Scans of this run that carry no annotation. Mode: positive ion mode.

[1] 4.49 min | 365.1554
top [above 60% of base peak]: m/z 365.158
high [25-60%]: m/z 347.148	347.186
mid [5-25%]: m/z 119.085	157.101	171.116	173.096	199.112	213.128	227.107	227.142	241.123	255.138	259.134	269.118	273.149	287.128	301.143	301.179	305.139	319.154	329.175

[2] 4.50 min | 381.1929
top [above 60% of base peak]: m/z 109.065	119.086	171.117	187.111	215.107	229.123	257.117	285.148	303.123	303.159	317.175	345.170	363.143	363.180	381.190
high [25-60%]: m/z 107.086	145.101	173.096	243.138	257.155	289.143	299.164

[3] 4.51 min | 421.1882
top [above 60% of base peak]: m/z 421.184
high [25-60%]: m/z 403.173
mid [5-25%]: m/z 93.070	95.049	95.086	105.070	107.085	109.065	119.086	133.101	135.080	145.101	159.080	171.116	173.096	269.154	297.148	325.143	343.155	357.169	385.164	389.160

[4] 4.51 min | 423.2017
top [above 60% of base peak]: m/z 423.205
high [25-60%]: m/z 93.070	95.049	95.085	107.085	109.065	119.086	121.065	133.101	145.101	157.101	177.090	225.128	227.108	267.138	299.130	327.159	345.134	345.169	359.186	387.180	405.195

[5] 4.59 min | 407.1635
top [above 60% of base peak]: m/z 407.168
mid [5-25%]: m/z 81.070	93.070	95.049	107.086	109.065	119.086	157.101	159.081	255.139	269.117	283.133	283.169	297.149	301.143	311.164	329.138	343.159	343.191	371.186	389.153	389.202

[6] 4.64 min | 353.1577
top [above 60% of base peak]: m/z 353.157
high [25-60%]: m/z 215.107	229.122	275.128
mid [5-25%]: m/z 107.086	119.086	121.101	133.101	145.101	157.101	159.117	173.096	187.112	201.091	243.138	247.132	257.117	289.144	317.138	317.175	335.149	335.186

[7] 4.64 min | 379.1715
top [above 60% of base peak]: m/z 379.174
high [25-60%]: m/z 301.144	315.159	361.165
mid [5-25%]: m/z 95.049	107.085	119.086	145.101	157.101	183.117	185.132	199.112	213.127	241.123	255.138	259.132	273.148	283.133	287.164	319.154	333.170	347.149

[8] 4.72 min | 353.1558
top [above 60% of base peak]: m/z 353.157
high [25-60%]: m/z 119.086	145.101	173.096	187.112	215.107	229.122	275.128	317.175	335.148
mid [5-25%]: m/z 107.086	133.101	201.127	247.133	257.117	257.154	261.111	289.179	303.123	307.155	321.133	335.186

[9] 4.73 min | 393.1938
top [above 60% of base peak]: m/z 393.190
high [25-60%]: m/z 107.086	241.123	269.154	297.149	315.159	329.174	357.170	375.181
mid [5-25%]: m/z 105.070	109.065	119.086	133.101	145.101	157.101	161.096	171.117	173.096	255.138	287.164	301.144	343.154

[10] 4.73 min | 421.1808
top [above 60% of base peak]: m/z 421.184
mid [5-25%]: m/z 81.070	83.049	93.070	95.085	105.070	107.086	109.065	119.086	121.101	145.101	161.096	171.116	187.112	283.133	297.149	325.143	343.154	357.170	389.157	403.169	403.221

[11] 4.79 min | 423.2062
top [above 60% of base peak]: m/z 423.210
high [25-60%]: m/z 93.070	95.049	97.065	107.085	109.065	119.086	123.080	133.101	135.080	145.101	149.096	157.101	161.096	171.115	187.112	225.128	299.164	327.159	345.171	359.186	405.192

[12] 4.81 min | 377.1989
top [above 60% of base peak]: m/z 377.196
high [25-60%]: m/z 299.165	313.143	313.180	341.175	359.148	359.186
mid [5-25%]: m/z 105.070	107.085	119.086	133.101	157.101	171.117	173.096	225.128	239.143	271.133	285.148	299.128	327.159	331.159	331.187

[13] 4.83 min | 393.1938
top [above 60% of base peak]: m/z 393.190
high [25-60%]: m/z 107.085	119.086	133.101	255.138	269.154	297.149	315.159	343.154	357.169	375.179
mid [5-25%]: m/z 121.101	145.101	157.101	159.117	171.117	173.096	213.128	241.123	287.164	329.175	347.186

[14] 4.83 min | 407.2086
top [above 60% of base peak]: m/z 407.208
high [25-60%]: m/z 95.085	105.070	107.085	109.065	119.086	133.101	135.080	145.101	157.101	159.117	161.096	173.096	283.133	283.169	297.149	311.164	329.175	343.192	375.142	389.160	389.203

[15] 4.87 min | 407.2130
top [above 60% of base peak]: m/z 407.208
high [25-60%]: m/z 95.086	107.085	119.085	133.101	145.101	161.096	311.164	371.185	389.198
mid [5-25%]: m/z 105.070	121.101	135.080	159.081	241.123	255.138	283.135	283.169	329.175	343.191	361.164	375.140

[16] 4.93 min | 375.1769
top [above 60% of base peak]: m/z 375.179
mid [5-25%]: m/z 105.070	107.086	121.101	133.101	135.081	145.101	159.117	161.096	171.117	195.117	209.133	213.129	255.138	269.154	283.169	297.149	311.164	315.159	329.175	357.170	357.207

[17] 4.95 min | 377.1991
top [above 60% of base peak]: m/z 377.195
high [25-60%]: m/z 299.164	313.180	359.186
mid [5-25%]: m/z 81.070	93.070	105.070	109.065	119.086	157.101	171.117	183.117	225.128	239.144	257.154	267.138	271.133	285.149	317.143	317.175	331.154	341.175

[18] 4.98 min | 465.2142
top [above 60% of base peak]: m/z 465.218
high [25-60%]: m/z 105.070	145.101
mid [5-25%]: m/z 81.070	95.049	95.086	97.065	107.086	109.065	119.086	121.065	121.101	123.080	133.101	135.081	147.081	157.101	159.081	159.117	165.091	173.096	199.112

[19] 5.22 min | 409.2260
top [above 60% of base peak]: m/z 81.070	93.070	95.085	105.070	107.086	109.065	119.086	121.101	123.080	133.101	145.101	147.080	149.096	161.096	171.117	173.096	285.149	371.278
high [25-60%]: m/z 135.080	157.101	159.117	243.138

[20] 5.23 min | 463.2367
top [above 60% of base peak]: m/z 83.049	93.070	95.049	95.086	105.070	107.086	109.065	109.101	119.086	121.101	123.080	133.101	135.080	145.101	159.080	159.117	173.096	184.074	189.090	209.132
high [25-60%]: m/z 81.070	147.080

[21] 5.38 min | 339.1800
top [above 60% of base peak]: m/z 339.176
high [25-60%]: m/z 172.141	229.122	261.150	307.154
mid [5-25%]: m/z 95.086	105.070	107.086	109.065	109.101	119.086	121.101	145.101	159.117	171.138	173.096	187.112	201.127	219.138	233.081	243.138	289.145

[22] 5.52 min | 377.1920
top [above 60% of base peak]: m/z 377.194
mid [5-25%]: m/z 95.086	105.070	107.085	109.101	119.086	121.101	133.101	135.080	145.101	157.101	158.976	159.117	171.117	197.133	281.154	285.149	299.165	317.176	327.159	345.133	359.183

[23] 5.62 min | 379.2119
top [above 60% of base peak]: m/z 379.209
high [25-60%]: m/z 95.085	105.070	119.086	133.101	145.101	171.117	301.180
mid [5-25%]: m/z 81.070	93.070	95.049	99.044	107.086	109.065	121.101	123.080	157.101	159.117	241.158	269.153	323.111	329.175

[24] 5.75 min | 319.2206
top [above 60% of base peak]: m/z 95.086	107.085	109.101	119.086	121.101	133.101	245.154	287.164	301.180	301.216
high [25-60%]: m/z 135.080	145.101	157.101	159.117	171.117	173.133	185.132	227.143	233.154	241.159	259.169	273.185

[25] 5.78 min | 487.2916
top [above 60% of base peak]: m/z 487.290
mid [5-25%]: m/z 81.070	93.070	95.086	105.070	107.085	109.065	109.101	119.086	121.101	123.081	133.101	145.101	147.081	147.117	149.096	159.117	161.096	161.132	171.117	183.117	185.133

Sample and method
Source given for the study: environmental samples
Mass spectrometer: Q Exactive
Material: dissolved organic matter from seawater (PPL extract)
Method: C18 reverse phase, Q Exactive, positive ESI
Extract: solid phase extraction (PPL), methanol
Project: Lab ETNP 2017 and 2018
Keywords: DOM, marine metabolomes
